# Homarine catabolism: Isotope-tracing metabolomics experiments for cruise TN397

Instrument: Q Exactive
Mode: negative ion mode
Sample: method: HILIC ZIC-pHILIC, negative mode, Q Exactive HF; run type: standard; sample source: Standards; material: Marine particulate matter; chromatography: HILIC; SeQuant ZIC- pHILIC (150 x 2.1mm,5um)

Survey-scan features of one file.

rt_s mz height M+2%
1008 205.073 6.3e4 -
1008 93.045 5.5e4 -
1008 203.093 4.7e4 -
1008 118.926 4.3e4 -
1009 108.039 8.3e4 -
1009 131.082 7.4e4 -
1009 228.089 5.9e4 -
1009 169.051 4.0e4 -
1009 102.019 3.7e4 -
1009 188.954 3.7e4 -
1010 161.092 9.7e4 -
1010 164.082 7.1e4 -
1010 137.054 4.7e4 -
1010 97.003 4.4e4 -
1010 144.974 4.0e4 -
1011 121.059 5.3e4 -
1011 158.072 5.2e4 -
1011 211.073 3.5e4 -
1011 199.062 3.4e4 -
1011 122.071 3.4e4 -
1011 162.030 3.3e4 -
1011 239.106 3.1e4 -
1012 141.066 3.6e4 -
1014 207.953 5.1e4 -
1014 208.950 4.2e4 -
1015 228.070 4.1e4 -
1015 103.014 3.8e4 -
1015 256.947 3.2e4 -
1016 114.055 4.0e4 -
1019 113.023 3.8e4 -
1019 172.051 3.3e4 -
1020 162.078 4.9e4 -
1020 127.039 3.2e4 -
1021 196.062 5.0e4 -
1021 176.046 4.9e4 -
1021 61.004 4.5e4 -
1021 180.077 4.1e4 -
1021 188.954 3.2e4 -
1022 61.003 9.5e4 -
1022 61.010 4.4e4 -
1023 105.045 4.9e5 -
1023 133.040 1.2e5 -
1023 191.057 6.4e4 -
1023 141.030 3.8e4 -
1024 157.011 5.9e4 -
1024 96.044 4.1e4 -
1024 214.934 3.6e4 -
1027 61.027 8.1e4 -
1027 112.014 6.2e4 -
1027 272.924 4.2e4 -
1027 102.988 3.9e4 -
1028 121.059 4.0e4 -
1028 122.071 3.4e4 -
1029 133.051 2.7e5 -
1029 210.059 1.5e5 -
1029 214.080 9.6e4 -
1029 93.020 7.1e4 -
1029 211.912 4.3e4 -
1029 149.035 3.7e4 -
1029 237.124 3.5e4 -
1029 199.062 3.4e4 -
1030 61.115 1.9e5 -
1030 214.081 9.6e4 -
1030 222.930 5.1e4 -
1030 123.030 4.6e4 -
1030 200.057 4.2e4 -
1030 112.051 3.9e4 -
1030 165.041 3.8e4 -
1030 128.009 3.2e4 -
1031 159.030 6.7e4 -
1031 122.024 3.3e4 -
1032 146.054 7.5e4 -
1032 149.962 4.9e4 -
1032 176.082 4.8e4 -
1032 112.003 4.3e4 -
1032 196.062 4.2e4 -
1032 203.093 4.1e4 -
1032 164.939 3.9e4 -
1032 143.035 3.8e4 -
1033 61.004 7.0e4 -
1033 155.045 3.8e4 -
1035 112.998 1.5e5 -
1035 108.044 4.3e4 -
1035 148.112 3.7e4 -
1035 134.894 3.5e4 -
1035 61.037 7.7e4 -
1035 61.027 7.7e4 -
1035 68.024 6.3e4 -
1035 115.014 5.6e4 -
1035 61.005 5.2e4 -
1035 172.957 3.5e4 -
1037 135.019 6.0e4 -
1037 199.170 4.9e4 -
1037 158.035 4.3e4 -
1037 85.003 3.7e4 -
1037 174.940 3.4e4 -
1037 172.007 3.8e4 -
1037 227.058 3.6e4 -
1038 124.051 3.9e5 -
1038 76.003 2.2e5 -
1038 97.003 6.2e4 -
1038 162.078 5.8e4 -
1038 169.051 5.5e4 -
1038 115.050 5.1e4 -
1038 203.057 3.3e4 -
1039 99.008 5.6e4 -
1039 164.939 3.2e4 -
1040 134.981 1.5e5 -
1040 208.950 7.3e4 -
1040 115.006 5.0e4 -
1040 283.637 3.3e4 -
1041 112.936 1.3e5 -
1041 147.056 3.7e4 -
1042 125.071 5.9e4 -
1042 226.903 3.9e4 -
1042 123.038 3.1e4 -
1043 61.027 9.2e4 -
1043 207.953 4.1e4 -
1044 162.030 4.1e4 -
1044 177.041 3.9e4 -
1044 118.004 3.5e4 -
1045 154.061 5.5e4 -
1045 124.059 3.2e4 -
1046 61.017 3.2e5 -
1046 80.011 3.4e4 -
1047 143.035 4.0e4 -
1047 127.014 3.9e4 -
1047 146.046 3.4e4 -
1047 108.044 3.4e4 -
1048 96.044 6.2e4 -
1048 225.089 6.0e4 -
1048 96.019 5.2e4 -
1048 158.072 5.2e4 -
1048 215.009 4.8e4 -
1048 232.084 3.2e4 -
1049 155.036 4.5e4 -
1049 196.062 4.0e4 -
1049 199.062 3.3e4 -
1049 123.974 3.1e4 -
1049 99.055 3.7e4 -
1050 122.035 4.1e5 -
1050 105.045 4.1e5 -
1051 131.035 4.0e5 -
1051 204.089 4.6e4 -
1052 61.036 1.1e5 -
1053 191.975 8.4e4 -
1053 272.924 5.6e4 -
1053 200.094 5.1e4 -
1053 102.988 4.6e4 -
1053 188.954 3.9e4 -
1054 61.004 7.7e4 -
1054 84.044 4.5e4 -
1054 230.105 3.9e4 -
1055 147.056 4.9e4 -
1055 149.054 4.1e4 -
1056 210.078 5.7e4 -
1056 176.046 3.7e4 -
1057 214.081 7.9e4 -
1057 93.000 4.1e4 -
1058 117.091 4.5e4 -
1058 162.030 4.2e4 -
1058 123.038 4.0e4 -
1059 172.957 4.1e4 -
1061 156.056 4.8e4 -
1062 116.927 4.0e5 -
1062 141.030 5.2e4 -
1062 61.002 1.1e5 -
1063 256.947 4.6e4 -
1065 107.037 6.0e4 -
1065 196.062 4.5e4 -
1065 80.011 3.6e4 -
1066 88.039 3.7e4 -
1067 61.001 5.0e5 -
1068 61.017 4.2e5 -
1068 211.912 4.6e4 -
1068 83.013 3.2e4 -
1068 144.974 3.1e4 -
1069 112.003 3.2e4 -
1070 122.035 4.8e5 -
1070 135.944 4.0e5 -
1070 174.078 6.3e4 -
1070 169.051 5.8e4 -
1070 119.035 4.3e4 -
1070 212.236 3.8e4 -
1070 180.077 3.4e4 -
1072 137.940 1.6e5 -
1072 93.028 3.4e4 -
1073 80.024 5.1e4 -
1074 115.029 6.5e4 -
1074 199.062 4.1e4 -
1075 108.019 3.1e5 -
1075 114.019 1.6e5 -
1075 98.035 1.2e5 -
1075 61.027 8.8e4 -
1075 68.024 5.0e4 -
1075 172.957 4.3e4 -
1075 188.093 4.0e4 -
1076 76.987 3.4e5 -
1076 61.036 9.1e4 -
1076 97.003 5.7e4 -
1076 153.030 5.7e4 -
1076 204.089 5.3e4 -
1076 115.003 3.7e4 -
1077 174.940 4.4e4 -
1077 237.124 3.6e4 -
1077 109.941 5.6e4 -
1077 149.962 5.4e4 -
1077 158.072 4.8e4 -
1077 122.071 4.7e4 -
1079 83.993 3.9e4 -
1079 93.020 3.9e4 -
1080 76.990 3.9e5 -
1080 135.030 8.0e4 -
1080 215.009 4.3e4 -
1081 61.004 7.3e4 -
1081 156.056 4.4e4 -
1081 123.030 4.3e4 -
1081 148.062 4.0e4 -
1081 162.030 3.5e4 -
1081 225.089 3.5e4 -
1081 141.066 3.4e4 -
1082 61.037 4.9e4 -
1082 172.051 3.3e4 -
1083 133.984 1.6e5 -
1084 81.045 4.9e5 -
1084 96.959 3.3e5 -
1084 137.035 1.6e5 -
1084 126.030 7.6e4 -
1084 176.057 4.9e4 -
1084 99.055 4.7e4 -
1084 61.043 4.2e4 -
1084 165.041 3.9e4 -
1084 141.030 3.6e4 -
1085 117.045 4.9e4 -
1086 61.009 3.9e4 -
1087 85.003 5.1e4 -
1088 61.027 8.6e4 -
1088 144.975 4.6e4 -
1088 272.924 3.9e4 -
1089 68.024 4.9e4 -
1090 61.222 4.1e4 -
1091 228.070 4.5e4 -
1091 203.093 3.3e4 -
1091 61.998 1.1e5 -
1092 122.035 3.8e5 -
1092 162.078 4.4e4 -
1092 123.030 3.3e4 -
1092 162.030 3.2e4 -
1093 108.044 4.4e4 -
1093 230.105 3.5e4 -
1094 176.082 5.2e4 -
1094 147.056 3.9e4 -
1096 174.940 3.8e4 -
1096 88.039 3.2e4 -
1097 225.089 5.6e4 -
1097 169.051 3.6e4 -
1098 61.027 8.2e4 -
1098 146.054 5.5e4 -
1098 141.030 3.6e4 -
1098 215.010 3.4e4 -
1100 149.054 4.0e4 -
1101 183.067 6.4e4 -
1101 156.056 4.8e4 -
1101 141.066 3.8e4 -
1101 283.637 3.3e4 -
1102 228.070 4.3e4 -
1102 200.057 3.4e4 -
1103 227.057 3.5e4 -
1103 93.000 4.7e4 -
1103 196.062 3.5e4 -
1104 82.029 4.9e5 -
1104 83.993 4.9e4 -
1104 153.030 4.6e4 -
1104 97.003 4.1e4 -
1104 118.004 3.1e4 -
1105 61.027 8.2e4 -
1105 198.956 4.1e4 -
1105 207.953 4.0e4 -
1105 167.057 3.7e4 -
1106 116.927 4.1e5 -
1106 151.062 5.7e4 -
1106 61.004 5.3e4 -
1106 92.013 4.0e4 -
1107 114.055 3.4e4 -
1108 158.035 5.1e4 -
1109 61.037 6.3e4 -
1109 127.014 3.4e4 -
1110 149.962 5.0e4 -
1111 153.066 3.6e4 -
1113 143.071 3.9e4 -
1113 137.054 3.6e4 -
1114 256.947 5.4e4 -
1115 171.138 5.4e4 -
1115 149.035 4.9e4 -
1115 122.071 4.5e4 -
1115 141.066 3.3e4 -
1116 123.038 3.2e4 -
1117 76.987 3.2e5 -
1117 225.089 4.2e4 -
1117 196.062 3.7e4 -
1117 93.020 3.6e4 -
1118 143.035 5.6e4 -
1118 68.024 4.7e4 -
1119 107.024 3.5e5 -
1119 162.078 5.1e4 -
1119 96.019 5.1e4 -
1119 200.057 4.5e4 -
1119 215.009 4.3e4 -
1119 144.974 4.1e4 -
1119 66.017 3.9e4 -
1120 122.035 4.9e5 -
1120 105.045 4.6e5 -
1120 158.925 4.3e5 -
1120 133.051 3.1e5 -
1120 78.958 1.3e5 -
1120 193.073 5.5e4 -
1120 177.041 4.8e4 -
1120 118.004 4.1e4 -
1120 117.091 3.7e4 -
1121 84.044 4.5e4 -
1121 99.055 3.7e4 -
1122 138.931 1.5e5 -
1122 83.993 5.2e4 -
1122 318.852 3.1e4 -
1123 146.920 5.7e4 -
1124 260.861 7.0e4 -
1124 164.939 4.2e4 -
1126 61.017 4.9e5 -
1126 176.082 4.5e4 -
1126 191.093 4.3e4 -
1126 176.057 4.2e4 -
1126 196.062 4.0e4 -
1126 169.051 3.7e4 -
1127 203.093 4.7e4 -
1127 114.055 3.8e4 -
1129 226.897 3.5e4 -
1130 96.044 4.8e4 -
1130 125.071 4.7e4 -
1130 176.046 4.5e4 -
1130 80.024 4.3e4 -
1130 155.036 4.1e4 -
1130 219.088 3.6e4 -
1130 188.954 3.3e4 -
1131 61.009 5.9e4 -
1131 121.059 3.6e4 -
1132 119.024 1.1e5 -
1132 256.947 3.7e4 -
1132 135.038 3.3e4 -
1133 61.004 6.0e4 -
1133 147.055 4.8e4 -
1133 115.006 4.6e4 -
1133 149.035 3.9e4 -
1133 204.089 3.2e4 -
1134 61.004 7.8e4 -
1134 132.019 5.9e4 -
1136 61.996 4.9e5 -
1136 92.049 1.2e5 -
1137 114.019 1.4e5 -
1137 68.024 5.8e4 -
1137 85.003 5.1e4 -
1137 88.039 3.6e4 -
1137 255.100 3.2e4 -
1138 122.024 3.3e4 -
1138 228.070 5.4e4 -
1138 141.030 3.5e4 -
1138 83.032 3.3e4 -
1139 165.041 4.3e4 -
1140 61.017 4.4e5 -
1140 228.089 4.9e4 -
1141 99.008 6.2e4 -
1141 211.912 4.7e4 -
1141 212.235 4.5e4 -
1141 155.045 3.3e4 -
1142 256.947 5.1e4 -
1142 210.078 5.1e4 -
1142 108.044 4.5e4 -
1143 222.930 5.6e4 -
1143 93.028 4.6e4 -
1143 93.020 4.3e4 -
1143 115.005 3.5e4 -
1143 283.637 3.4e4 -
1144 143.035 3.6e4 -
1144 159.030 3.4e4 -
1144 176.082 3.1e4 -
1145 96.044 4.5e4 -
1145 155.036 4.1e4 -
1146 61.027 8.7e4 -
1147 185.083 3.9e4 -
1149 172.957 3.7e4 -
1149 196.062 3.6e4 -
1150 116.927 3.3e5 -
1150 205.159 6.0e4 -
1151 137.054 3.9e4 -
1153 188.954 3.6e4 -
1153 84.044 3.6e4 -
1154 82.040 4.5e5 -
1154 145.097 6.4e4 -
1154 117.091 4.7e4 -
1154 93.028 3.8e4 -
1155 61.004 6.9e4 -
